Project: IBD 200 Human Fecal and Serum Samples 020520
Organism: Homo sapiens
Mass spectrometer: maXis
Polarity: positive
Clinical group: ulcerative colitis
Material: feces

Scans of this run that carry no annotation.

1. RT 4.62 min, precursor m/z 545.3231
421.2340 999
271.1445 475
419.2230 446
297.1604 406
420.2267 353
422.2391 261
298.1671 164
404.1957 133
406.2075 131
418.2196 122
180.1028 111
272.1466 103
543.2957 99
405.2028 79
428.2741 73
294.1375 70
403.1885 58
147.0423 45

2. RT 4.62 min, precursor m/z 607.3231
180.1028 999
303.1713 382
317.1506 212
304.1761 131
257.1653 124
464.2155 101
181.1036 100
301.1551 81
462.2076 71
482.2211 71
124.0763 67
604.3294 48
315.1361 47
368.0892 46
305.1819 45
465.2189 42
357.1824 41
358.1841 41

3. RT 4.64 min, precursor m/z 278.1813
86.0969 999
123.0456 791
131.0491 746
112.0763 590
149.0599 450
69.0701 403
103.0562 246
168.1383 240
147.0804 155
278.1778 147
91.0538 141
83.0504 128
105.0708 127
193.0852 118
70.0659 104
132.0565 91
138.0900 70
84.0822 69

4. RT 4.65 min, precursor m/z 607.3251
180.1027 999
303.1703 287
463.2116 137
301.1546 122
464.2169 102
304.1729 88
462.2036 87
317.1462 75
357.1790 64
482.2328 61
587.2839 59
181.1075 55
315.1303 53
358.1813 52
445.2045 44
316.1393 39
486.2674 36
484.2483 33

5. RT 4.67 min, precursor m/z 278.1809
123.0437 999
131.0492 832
86.0972 788
69.0707 698
112.0758 647
149.0596 425
168.1379 390
278.1772 294
84.0810 236
103.0546 200
107.0495 142
133.0658 137
119.0847 122
91.0551 118
124.0485 103
113.0787 91
132.0555 85
119.0504 82

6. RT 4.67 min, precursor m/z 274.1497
115.0551 999
189.0554 954
147.0447 613
123.0440 565
143.0497 492
161.0598 478
171.0459 396
133.0650 241
105.0701 216
112.0768 137
151.1020 120
119.0511 114
91.0541 106
116.0578 97
131.0500 86
86.0953 81
152.1078 69
149.0607 68

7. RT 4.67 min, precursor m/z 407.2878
353.2487 999
213.1647 807
307.2411 798
197.1320 511
243.1400 423
145.1017 349
159.1168 321
354.2498 311
325.2536 297
199.1486 283
335.2363 268
157.1017 262
185.1325 257
147.1169 253
107.0861 229
161.1329 210
131.0864 209
308.2464 204

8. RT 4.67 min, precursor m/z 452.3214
110.0718 999
156.0764 589
406.3084 480
407.3062 141
95.0616 99
111.0739 97
125.0988 75
157.0781 72
81.0725 70
279.2377 64
285.1872 59
317.1604 57
391.2955 54
120.0129 53
109.1026 50
267.1129 49
243.1518 43
159.1161 43

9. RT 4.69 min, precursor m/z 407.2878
213.1645 999
353.2485 985
307.2425 964
145.1012 626
197.1330 626
159.1173 469
199.1477 433
243.1390 430
335.2377 421
105.0709 363
211.1499 352
147.1164 350
107.0860 333
119.0867 319
157.1014 316
185.1336 304
161.1328 300
325.2503 292

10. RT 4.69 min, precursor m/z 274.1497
189.0554 999
115.0549 945
123.0418 442
147.0435 307
133.0655 284
171.0441 235
161.0600 231
143.0482 230
116.0581 131
190.0580 120
105.0717 94
112.0744 89
150.0919 83
84.0828 62
119.0488 62
179.0333 62
151.0998 60
144.0523 58

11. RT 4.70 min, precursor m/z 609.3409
180.1025 999
303.1712 642
304.1733 146
357.1818 119
181.1070 113
358.1878 112
124.0771 67
182.0809 55
484.2393 46
287.1427 44
317.1464 40
164.0716 38
305.1772 27
485.2480 26
126.0533 26
359.1891 26
138.0910 26

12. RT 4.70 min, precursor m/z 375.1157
345.0593 999
330.0386 137
360.0827 123
211.0229 81
302.0385 71
327.0482 63
299.0572 54
301.0319 48
346.0686 48
119.0826 40
355.2555 40
171.1176 37
206.0358 37
359.0778 37
299.0122 36
149.1352 34
193.0105 34
147.1183 32

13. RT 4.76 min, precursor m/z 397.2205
272.1289 999
257.1041 134
273.1317 118
254.1174 44
107.0478 39
274.1281 32
199.0981 31
150.0941 26
212.1080 25
93.0696 24
200.1059 24
85.0319 24
107.0884 23
253.1359 21
119.0867 20

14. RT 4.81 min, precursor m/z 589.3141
464.2192 999
465.2253 871
466.2318 547
462.2033 280
463.2093 223
348.2073 188
421.2385 173
467.2388 170
343.1664 132
406.2103 125
392.1991 110
346.1937 100
587.2893 81
299.1421 69
390.1812 64
447.2152 61
344.1714 58
405.2082 55

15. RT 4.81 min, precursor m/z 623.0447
540.0069 999
477.9881 403
558.0186 322
475.9940 224
393.9735 206
455.9890 180
541.0079 144
413.9777 112
415.9700 93
457.9834 69
269.9408 64
331.9534 56
559.0265 52

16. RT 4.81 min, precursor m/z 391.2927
355.2633 999
213.1643 361
147.1171 349
145.1015 338
105.0705 275
356.2681 253
159.1171 246
107.0863 235
337.2534 232
133.1019 228
93.0702 217
121.1015 202
119.0863 201
199.1484 200
161.1342 200
131.0866 188
171.1173 179
95.0861 162

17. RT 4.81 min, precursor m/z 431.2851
411.2217 999
414.3377 812
429.2317 576
112.0769 555
355.2647 294
393.2109 278
159.1144 221
415.3389 221
356.2618 220
412.2229 217
394.2180 205
145.1010 189
93.0715 182
105.0691 177
147.1173 177
123.0429 170
209.1337 158
146.0278 148

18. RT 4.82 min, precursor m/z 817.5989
355.2637 999
373.2743 634
356.2675 295
374.2777 188
391.2851 85
337.2533 56
357.2707 39
392.2888 26
375.2809 23

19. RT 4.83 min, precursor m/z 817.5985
355.2639 999
373.2738 638
356.2675 274
374.2774 190
391.2868 87
337.2528 60
357.2697 43
392.2885 29
375.2785 27

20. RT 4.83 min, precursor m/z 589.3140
464.2182 999
465.2246 825
466.2315 416
348.2080 209
421.2371 194
406.2130 147
392.1975 124
467.2368 106
462.2025 92
346.1932 84
463.2092 71
447.2153 68
405.2054 64
299.1402 64
422.2392 52
349.2098 45
343.1650 41
407.2152 40

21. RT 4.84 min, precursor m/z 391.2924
355.2636 999
147.1169 337
213.1643 301
145.1015 283
159.1173 246
356.2669 241
133.1022 239
107.0868 234
337.2514 217
161.1329 191
199.1480 177
105.0699 177
119.0858 161
93.0707 160
207.1399 154
319.2428 141
95.0858 136
173.1319 129

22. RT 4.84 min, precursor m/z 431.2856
411.2199 999
355.2569 726
414.3321 719
393.2104 661
429.2317 549
166.0844 507
93.0696 488
201.1681 438
146.0311 430
180.1024 353
147.1151 346
112.0736 315
337.2644 315
209.0763 288
415.3439 277
303.1437 273
125.0968 265
309.1215 265

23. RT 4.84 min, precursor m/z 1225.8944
373.2749 999
817.5873 779
818.5861 430
799.5708 276
391.2839 276
355.2630 237
392.2871 133
374.2774 131
800.5760 113
589.2993 99
356.2647 95
819.5873 94
375.2834 54
782.5576 47
821.4191 47
781.5523 43
820.5917 37
393.2985 35

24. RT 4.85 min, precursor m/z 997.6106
589.3027 999
590.3049 341
591.3123 157
592.3182 73
587.2835 57
464.2196 47
465.2275 31
593.3162 22

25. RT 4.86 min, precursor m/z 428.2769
355.2640 999
428.2709 329
356.2648 292
373.2744 181
337.2504 123
159.1182 98
261.1822 93
374.2765 85
319.2425 69
357.2721 68
147.1172 64
411.2192 62
135.1163 62
302.1370 54
209.0806 49
391.2029 43
414.3370 42
145.0961 41

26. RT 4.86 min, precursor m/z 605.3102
180.1031 999
480.2157 481
481.2159 474
299.1405 432
303.1696 431
587.2836 245
452.2204 230
300.1420 206
462.2049 189
301.1559 187
588.2911 155
303.1376 152
285.1261 142
589.2961 105
305.1508 91
166.0858 89
464.2146 88
484.2460 85

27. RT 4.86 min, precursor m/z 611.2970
180.1020 999
303.1725 201
181.1071 195
428.1917 145
89.0599 131
304.1777 114
124.0769 96
484.2514 91
123.0455 91
361.1704 88
287.1380 79
182.1102 77
204.0877 74
465.2248 73
411.2242 72
323.1423 71
305.1484 70
356.2636 70

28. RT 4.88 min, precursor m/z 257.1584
85.0291 999
162.1135 466
105.0707 237
119.0857 173
144.1019 171
107.0493 143
133.0646 137
95.0862 127
93.0691 118
107.0869 111
81.0699 81
133.1016 75
103.0410 73
79.0543 54
121.0638 52
163.1181 51
77.0409 47
231.1378 47

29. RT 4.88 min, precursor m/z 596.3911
138.0551 999
204.0869 732
168.0662 436
186.0790 367
126.0555 336
144.0655 316
343.1686 162
344.1739 159
468.2364 144
139.0579 134
205.0893 111
147.1161 106
594.3569 102
345.1731 101
187.0833 90
593.3380 90
124.0803 89
467.2411 88

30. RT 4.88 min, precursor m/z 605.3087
180.1025 999
480.2130 893
299.1389 721
303.1695 617
587.2875 573
481.2175 495
452.2172 320
305.1501 290
462.2026 250
301.1600 221
287.1366 208
588.2959 199
478.2011 179
124.0767 172
285.1255 155
463.1964 150
300.1416 140
585.2721 139
